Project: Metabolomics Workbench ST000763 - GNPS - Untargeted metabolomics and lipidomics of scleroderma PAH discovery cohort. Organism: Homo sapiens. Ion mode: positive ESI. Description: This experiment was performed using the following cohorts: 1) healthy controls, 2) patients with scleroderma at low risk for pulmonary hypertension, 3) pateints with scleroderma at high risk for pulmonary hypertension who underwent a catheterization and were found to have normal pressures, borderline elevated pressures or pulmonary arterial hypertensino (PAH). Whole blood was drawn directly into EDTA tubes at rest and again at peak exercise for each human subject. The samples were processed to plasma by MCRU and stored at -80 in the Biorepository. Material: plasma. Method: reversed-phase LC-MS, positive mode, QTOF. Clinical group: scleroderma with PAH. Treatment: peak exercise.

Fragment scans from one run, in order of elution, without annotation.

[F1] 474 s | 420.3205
# m/z (Th)  Abundance
88.1095  0.024
149.0218  0.033
150.0287  0.032
162.9467  0.107
185.0780  0.028
213.0757  0.020
250.2472  0.016
250.2590  0.016
264.2625  0.039
281.0061  0.017
313.0063  0.066
325.0374  0.096
325.0515  0.031
329.1553  0.038
337.1997  0.045
343.0492  0.026
355.0844  0.020
402.1597  0.028
403.1419  0.028
411.3132  0.188
411.3354  0.021
420.3162  1.000

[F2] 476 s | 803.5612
# m/z (Th)  Abundance
184.0733  1.000
185.0761  0.241
186.0776  0.079
413.2661  0.522
785.6744  0.049

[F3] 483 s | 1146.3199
# m/z (Th)  Abundance
221.0819  0.015
281.0493  0.043
341.0117  0.023
355.0680  0.121
371.1004  0.135
429.0878  0.120
445.1092  0.022
445.1229  0.044
503.1097  0.049
519.1371  0.019
651.1371  0.034
808.5511  0.013
824.6213  0.026
835.6642  0.022
836.1602  0.022
837.6634  0.013
837.7021  0.026
838.6844  0.022
873.2132  0.028
1086.6581  0.026
1111.2885  0.097
1146.3167  1.000

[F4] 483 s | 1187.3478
# m/z (Th)  Abundance
59.0632  0.014
88.1045  0.007
282.2799  0.013
668.5830  0.013
808.5973  0.007
815.6885  0.007
824.6598  0.028
825.6998  0.021
826.6705  0.021
835.6782  0.007
837.6606  0.103
838.6798  0.022
838.7084  0.007
839.6754  0.014
865.1532  0.036
877.1773  0.081
916.6260  0.030
924.6504  0.008
924.6847  0.060
1127.5553  0.042
1187.3472  1.000

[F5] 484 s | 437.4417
# m/z (Th)  Abundance
84.0844  0.062
88.1117  1.000
101.1063  0.045
102.1321  0.045
149.0231  0.398
150.0280  0.083
167.0304  0.102
262.1632  0.073
350.2070  0.042
350.2255  0.168
350.3462  0.116
391.2703  0.044
391.2933  0.067
392.2878  0.620
420.3137  0.138

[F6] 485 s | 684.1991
# m/z (Th)  Abundance
88.1177  0.011
147.0647  0.016
207.0325  0.026
221.0838  0.035
266.9927  0.010
281.0488  0.029
295.0956  0.009
341.0168  0.127
355.0718  0.114
371.3648  0.009
400.9868  0.011
429.0895  0.198
489.0586  0.022
684.1964  1.000

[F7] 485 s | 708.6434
# m/z (Th)  Abundance
88.1124  1.000
89.1155  0.127
100.1083  0.064
602.5721  0.158
603.5686  0.118
603.5941  0.059
603.6171  0.118
607.3975  0.317
621.5986  0.160
667.2230  0.083
691.4925  0.253

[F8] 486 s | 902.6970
# m/z (Th)  Abundance
184.0730  0.131
815.6983  0.413
844.6791  0.018
902.6973  1.000

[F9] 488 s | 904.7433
# m/z (Th)  Abundance
184.0728  0.890
815.6966  0.056
816.7021  0.191
817.6971  1.000
901.8135  0.050

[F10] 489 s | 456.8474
# m/z (Th)  Abundance
162.9490  0.086
222.0225  0.042
264.2715  0.045
418.3154  0.138
418.3295  0.163
427.3264  1.000
427.8219  0.080
436.3117  0.045
456.8451  0.181

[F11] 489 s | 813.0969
# m/z (Th)  Abundance
184.0730  1.000

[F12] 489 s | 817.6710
# m/z (Th)  Abundance
184.0733  1.000
185.0762  0.392
186.0776  0.148
799.6914  0.094
815.0884  0.053

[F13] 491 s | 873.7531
# m/z (Th)  Abundance
184.0728  0.143
815.6965  1.000
873.7488  0.337

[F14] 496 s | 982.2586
# m/z (Th)  Abundance
223.0630  0.010
266.9979  0.010
281.0500  0.031
297.0822  0.012
341.0167  0.039
355.0686  0.108
371.1005  0.147
429.0878  0.062
445.1180  0.089
503.1048  0.012
519.1370  0.018
595.1424  0.007
780.6143  0.007
837.6769  0.007
839.6933  0.017
851.6847  0.013
852.6994  0.011
900.6802  0.018
951.1705  0.008
951.6539  0.008
952.1312  0.007
982.2492  1.000

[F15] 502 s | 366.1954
# m/z (Th)  Abundance
88.1139  0.519
201.0482  0.101
223.1089  0.052
279.0930  1.000
366.1965  0.356

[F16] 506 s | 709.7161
# m/z (Th)  Abundance
88.1137  0.376
264.2695  0.037
586.5909  0.015
604.6008  0.215
622.6122  0.085
709.7158  1.000

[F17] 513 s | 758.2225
# m/z (Th)  Abundance
147.0654  0.016
184.0728  0.026
207.0326  0.014
221.0848  0.025
281.0508  0.141
295.1037  0.007
326.9657  0.012
341.0178  0.057
355.0708  0.041
415.0367  0.042
429.0865  0.075
503.1025  0.104
741.1824  0.009
758.2188  1.000

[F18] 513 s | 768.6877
# m/z (Th)  Abundance
88.1126  0.192
102.1241  0.012
184.0755  0.035
282.2742  0.042
282.2859  0.023
341.3068  0.020
363.2883  0.009
389.3021  0.051
579.5373  0.034
627.5349  0.070
651.6480  0.008
683.5513  0.008
686.5927  0.010
686.6323  0.036
706.6024  0.021
706.6437  0.016
750.6520  0.013
768.6817  1.000

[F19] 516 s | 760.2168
# m/z (Th)  Abundance
147.0682  0.013
184.0740  0.183
185.0724  0.012
221.0862  0.009
281.0524  0.071
282.0522  0.024
283.0479  0.041
341.0167  0.035
342.0212  0.013
343.0201  0.036
355.0640  0.030
357.0676  0.025
415.0385  0.021
417.0334  0.028
429.0864  0.027
430.0704  0.009
430.3424  0.013
431.0886  0.025
503.1048  0.024
505.1060  0.067
659.6412  0.017
760.2168  1.000

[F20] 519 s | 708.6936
# m/z (Th)  Abundance
59.0632  0.079
88.1121  0.133
370.3618  0.010
385.3522  0.016
386.3431  0.035
387.3560  0.038
403.2638  0.016
593.5452  0.022
621.4703  0.027
632.6190  0.013
645.6359  0.069
650.6354  0.010
667.3234  0.010
667.3580  0.014
673.5488  0.024
673.5762  0.037
673.6220  0.017
691.4611  0.026
691.5093  0.014
691.6500  0.024
691.6801  0.017
708.6927  1.000

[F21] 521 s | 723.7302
# m/z (Th)  Abundance
88.1134  0.360
264.2679  0.023
369.3504  0.073
370.3533  0.099
618.6162  0.208
636.6293  0.086
688.5696  0.015
723.7323  1.000

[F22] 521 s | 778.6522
# m/z (Th)  Abundance
221.0470  0.148
237.0437  0.033
461.2893  0.043
473.3288  0.202
489.3235  0.041
710.3659  0.042
725.6112  0.076
743.6209  0.706
761.6336  0.096
778.6589  1.000

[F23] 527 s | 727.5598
# m/z (Th)  Abundance
88.1138  0.032
89.1153  0.008
197.0816  0.017
336.1277  0.006
359.2208  0.043
398.3809  0.005
640.6500  0.007
642.6024  0.009
661.6150  0.005
686.4370  0.006
709.5565  0.005
727.5574  1.000

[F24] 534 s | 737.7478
# m/z (Th)  Abundance
88.1135  0.598
264.2687  0.069
614.6229  0.033
632.6335  0.426
650.6434  0.184
737.7465  1.000

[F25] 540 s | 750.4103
# m/z (Th)  Abundance
88.1137  0.066
310.3101  0.045
709.3787  1.000
750.4081  0.205

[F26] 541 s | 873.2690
# m/z (Th)  Abundance
59.0635  0.048
184.0725  0.023
575.4990  0.007
598.4961  0.006
599.4929  0.018
674.6279  0.008
675.6620  0.006
786.5981  0.119
786.6513  0.008
811.3854  0.007
813.4594  0.017
813.5557  0.006
813.5981  0.007
855.5491  0.005
856.7479  0.005
870.5046  0.005
873.2634  1.000

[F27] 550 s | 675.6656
# m/z (Th)  Abundance
360.3514  0.331
640.6253  1.000
658.6380  0.046
675.6628  0.100

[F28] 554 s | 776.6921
# m/z (Th)  Abundance
88.1135  0.079
118.0871  0.050
360.3527  0.090
640.6254  1.000
675.6701  0.160
680.6151  0.042
758.5958  0.076
758.6218  0.101

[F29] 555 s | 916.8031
# m/z (Th)  Abundance
599.5015  0.379
601.5162  0.096
603.5315  0.200
863.7498  0.052
881.7568  1.000
899.7675  0.055
916.7919  0.829

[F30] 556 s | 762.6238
# m/z (Th)  Abundance
184.0731  0.056
463.3737  0.185
465.3934  0.304
467.4050  0.060
491.4109  0.100
545.4567  0.062
547.4723  0.041
573.4926  0.101
601.5159  0.220
680.6182  1.000
702.6003  0.063
745.6340  0.049

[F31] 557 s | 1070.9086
# m/z (Th)  Abundance
413.2652  0.987
680.6196  1.000
1012.8281  0.045

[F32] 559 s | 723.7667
# m/z (Th)  Abundance
59.0635  0.153
88.1135  0.264
268.2951  0.013
339.2856  0.017
340.2979  0.017
424.3918  0.020
607.3815  0.012
608.5677  0.024
618.6611  0.016
636.6569  0.115
660.6660  0.045
663.4504  0.071
663.5600  0.043
664.6542  0.013
678.6694  0.017
688.6342  0.087
706.5004  0.022
723.7663  1.000

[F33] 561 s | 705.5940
# m/z (Th)  Abundance
319.2266  0.314
320.2309  0.248
369.3510  0.536
370.3534  0.639
664.5648  0.073
687.6738  0.150
687.6990  0.055
688.5729  1.000

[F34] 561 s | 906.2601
# m/z (Th)  Abundance
207.0322  0.010
221.0827  0.030
266.9955  0.007
281.0495  0.035
295.1069  0.010
341.0167  0.038
355.0679  0.101
415.0394  0.007
429.0888  0.147
489.0544  0.006
503.0900  0.006
503.1105  0.012
889.2321  0.009
906.2567  1.000

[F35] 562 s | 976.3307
# m/z (Th)  Abundance
88.1144  0.275
657.4781  0.051
681.6248  0.026
872.5515  0.029
891.5715  0.039
891.6907  0.089
911.4662  0.132
911.4962  0.035
911.5165  0.030
913.5732  0.102
916.5345  0.030
916.6572  0.022
918.3408  0.040
923.5093  0.040
973.5648  0.021
976.3389  1.000

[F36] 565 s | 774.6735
# m/z (Th)  Abundance
88.1133  0.104
184.0734  0.011
262.2536  0.009
264.2696  0.011
492.4769  0.023
518.4938  0.041
520.5098  0.019
546.5201  0.005
689.5820  0.027
756.7206  0.015
774.6726  1.000

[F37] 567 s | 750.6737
# m/z (Th)  Abundance
88.1131  0.181
549.4857  0.016
715.5811  0.010
750.6719  1.000

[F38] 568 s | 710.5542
# m/z (Th)  Abundance
311.2560  0.029
341.2093  0.042
342.2136  0.027
369.3449  0.044
395.3676  0.082
397.3660  0.030
397.3885  0.050
411.3443  0.020
411.3652  0.048
425.3961  0.047
439.4040  0.051
439.4182  0.055
521.4596  0.024
577.5323  0.038
669.2205  0.027
675.6103  0.095
675.6368  0.159
692.6491  0.019
693.5409  0.019
693.6172  0.031
693.6812  0.070
710.5541  1.000

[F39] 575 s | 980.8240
# m/z (Th)  Abundance
291.2312  0.074
655.4919  0.110
963.7258  1.000

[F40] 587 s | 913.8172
# m/z (Th)  Abundance
601.5187  0.443
602.5224  1.000
603.5296  0.116
604.5376  0.234
614.4846  0.050
896.7396  0.312

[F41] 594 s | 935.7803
# m/z (Th)  Abundance
59.0633  0.045
850.6911  0.306
900.7272  0.023
918.7173  0.018
935.7735  1.000

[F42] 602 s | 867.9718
# m/z (Th)  Abundance
88.1127  0.144
89.1156  0.125
551.4810  0.224
563.7919  0.844
564.7952  1.000
565.8079  0.541
578.4921  0.179
578.5226  0.153
579.5196  0.179
579.5483  0.051
580.5305  0.508
610.8735  0.105
611.8788  0.606
612.8867  0.394
613.8842  0.184
614.8847  0.105
850.8243  0.062

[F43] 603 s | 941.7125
# m/z (Th)  Abundance
88.1134  1.000
89.1169  0.102
630.5501  0.058
875.7126  0.046

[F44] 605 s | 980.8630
# m/z (Th)  Abundance
100.1121  0.009
102.1285  0.167
291.2343  0.012
655.4907  0.017
945.8016  0.013
963.7234  0.176
980.8517  1.000

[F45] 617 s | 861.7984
# m/z (Th)  Abundance
339.2891  0.079
561.4877  0.511
562.4919  0.968
563.5034  0.553
564.5070  1.000
566.5225  0.097
573.4858  0.063
574.4894  0.143
575.5031  0.224
576.5062  0.472
577.5180  0.064
578.5182  0.153
587.5044  0.232
588.5071  0.521
589.5190  0.066
590.5208  0.161
601.5182  0.330
602.5225  0.776
603.5339  0.270
604.5378  0.614
826.7394  0.057
844.7462  0.309

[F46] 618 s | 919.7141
# m/z (Th)  Abundance
88.1136  0.355
89.1165  0.037
603.5336  0.031
604.5371  0.054
853.7280  0.017
919.7132  1.000

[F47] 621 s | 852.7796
# m/z (Th)  Abundance
523.4631  0.007
550.4901  0.020
551.4979  0.033
552.5040  0.096
553.5116  0.113
554.5084  0.108
555.5109  0.061
576.5031  0.043
577.5064  0.137
578.5126  0.184
579.5143  0.120
580.5302  0.019
581.5355  0.012
606.5488  0.010
801.6459  0.013
817.6598  0.022
852.7828  1.000

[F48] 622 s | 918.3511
# m/z (Th)  Abundance
612.8849  0.307
613.8895  1.000
614.8990  0.396
918.3481  0.821

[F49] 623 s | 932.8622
# m/z (Th)  Abundance
74.0981  0.026
88.1138  0.018
102.1290  0.200
577.5172  0.009
648.5146  0.011
649.5116  0.009
650.6398  0.014
914.8865  0.013
929.7286  0.009
929.7620  0.014
929.8690  0.010
932.8545  1.000

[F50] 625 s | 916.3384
# m/z (Th)  Abundance
610.8713  0.132
611.8761  0.741
612.8826  0.714
613.8887  0.399
614.8936  0.059
916.3348  1.000

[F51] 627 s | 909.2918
# m/z (Th)  Abundance
599.4874  0.019
601.4962  0.029
603.5385  0.046
604.8185  0.050
604.8399  0.088
605.8392  0.119
606.8447  0.124
607.8541  0.158
608.8552  0.083
609.8636  0.096
610.8651  0.077
611.8605  0.029
611.8864  0.029
612.8727  0.024
625.5302  0.020
626.5101  0.030
627.5262  0.044
651.5428  0.020
814.3794  0.056
905.7552  0.388
906.7918  0.095
909.2892  1.000

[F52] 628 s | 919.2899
# m/z (Th)  Abundance
613.8881  0.522
614.8927  1.000
615.8939  0.059

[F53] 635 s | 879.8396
# m/z (Th)  Abundance
577.5146  0.206
578.5204  0.645
579.5237  1.000
580.5274  0.828
581.5380  0.059
582.5400  0.047
603.5323  0.077
604.5369  0.363
605.5400  0.683
606.5432  0.617
862.7791  0.089

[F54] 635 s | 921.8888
# m/z (Th)  Abundance
88.1137  1.000
89.1172  0.093
327.2303  0.054
577.5139  0.116
578.5187  0.108
579.5115  0.138
580.5296  0.080
605.5402  0.070
606.5445  0.056
617.5021  0.054
639.4390  0.077
665.4661  0.053
903.8615  0.075
904.9109  0.052

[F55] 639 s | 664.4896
# m/z (Th)  Abundance
369.3509  1.000
563.4115  0.074
608.3926  0.056
629.5391  0.219
647.4290  0.045
647.5328  0.050

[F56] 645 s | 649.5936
# m/z (Th)  Abundance
81.0720  0.016
88.1131  0.024
161.1315  0.008
191.1812  0.007
203.1795  0.013
215.1805  0.009
243.2119  0.008
259.2383  0.007
347.2909  0.018
361.3104  0.063
367.3316  0.014
367.3474  0.011
369.3541  0.156
373.3089  0.066
387.3349  0.009
469.4071  0.007
537.4623  0.007
562.3633  0.012
562.3998  0.174
649.5891  1.000

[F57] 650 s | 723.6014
# m/z (Th)  Abundance
102.1300  0.092
147.1145  0.058
215.1835  0.042
248.2076  0.060
355.2637  0.099
369.3487  0.138
369.3641  0.071
370.3501  0.073
371.3497  0.055
383.3788  0.075
663.4407  0.246
663.4656  0.049
723.5958  1.000

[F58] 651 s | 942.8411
# m/z (Th)  Abundance
575.5090  0.018
601.5169  0.173
603.5343  0.044
621.5617  0.011
643.5638  0.131
644.5640  0.012
645.5792  0.171
647.5911  0.009
660.6660  0.009
662.6688  0.016
669.5726  0.008
924.9267  0.018
925.7905  0.008
925.8312  0.021
942.8370  1.000

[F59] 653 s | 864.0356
# m/z (Th)  Abundance
563.5385  0.418
564.5389  1.000
577.5168  0.100
578.5208  0.169
589.5535  0.361
590.5546  0.886
604.5327  0.045
846.7927  0.304

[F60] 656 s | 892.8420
# m/z (Th)  Abundance
323.0980  0.125
551.5038  0.235
565.5250  0.051
575.3821  0.337
577.5161  0.142
579.5290  0.304
591.5352  0.747
593.5497  0.650
605.5499  0.380
607.5632  0.093
619.5652  0.671
621.5813  0.166
633.5809  0.085
635.6014  0.086
647.5881  0.096
649.6261  0.053
815.6129  0.066
815.6472  0.063
827.6590  1.000
845.6691  0.076
857.7088  0.923
875.7150  0.327

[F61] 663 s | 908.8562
# m/z (Th)  Abundance
579.5317  0.172
606.5486  0.022
607.5615  0.172
608.5691  0.017
609.5721  0.018
634.5810  0.013
635.5904  0.116
637.5933  0.009
662.6188  0.007
908.8525  1.000

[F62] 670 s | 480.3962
# m/z (Th)  Abundance
88.1133  0.976
89.1165  0.369
480.3934  1.000

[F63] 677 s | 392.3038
# m/z (Th)  Abundance
149.0232  1.000
150.0265  0.500
167.0336  0.129
168.0368  0.067
280.1625  0.080
